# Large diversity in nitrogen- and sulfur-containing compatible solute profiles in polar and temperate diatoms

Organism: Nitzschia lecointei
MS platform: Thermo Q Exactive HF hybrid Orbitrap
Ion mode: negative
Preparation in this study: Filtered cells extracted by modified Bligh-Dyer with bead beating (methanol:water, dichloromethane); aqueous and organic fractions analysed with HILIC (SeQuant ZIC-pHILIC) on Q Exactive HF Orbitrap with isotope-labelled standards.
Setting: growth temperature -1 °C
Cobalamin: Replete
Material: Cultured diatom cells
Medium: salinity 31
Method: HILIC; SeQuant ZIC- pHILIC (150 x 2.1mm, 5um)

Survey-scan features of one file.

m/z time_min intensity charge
120.019 9.59 9.0e4 -
108.056 9.59 8.7e4 -
152.046 9.59 8.3e4 -
169.097 9.59 7.7e4 -
174.078 9.59 7.6e4 -
161.083 9.59 7.6e4 -
389.544 9.59 6.5e4 -
128.900 9.59 6.5e4 -
344.021 9.61 4.3e5 -
237.125 9.61 2.4e5 -
188.092 9.61 1.9e5 -
168.836 9.61 1.3e5 -
99.019 9.61 1.3e5 -
332.916 9.61 1.2e5 -
203.093 9.61 1.1e5 -
114.901 9.61 1.0e5 -
164.839 9.61 1.0e5 -
213.073 9.61 9.4e4 -
245.043 9.61 9.2e4 -
258.922 9.61 9.2e4 -
443.806 9.61 8.8e4 -
162.078 9.61 7.2e4 -
314.906 9.61 6.9e4 -
215.033 9.61 6.5e4 -
335.034 9.62 6.7e5 -
225.017 9.62 1.8e5 -
227.482 9.62 1.3e5 -
103.003 9.64 5.7e5 -
99.008 9.64 3.1e5 -
68.013 9.64 3.0e5 -
65.997 9.64 2.6e5 -
331.026 9.64 2.1e5 -
125.035 9.64 1.5e5 -
111.019 9.64 1.4e5 -
632.090 9.64 1.3e5 -
130.956 9.64 1.2e5 -
172.830 9.64 1.2e5 -
184.062 9.64 1.2e5 -
194.996 9.64 1.1e5 -
173.046 9.64 1.1e5 -
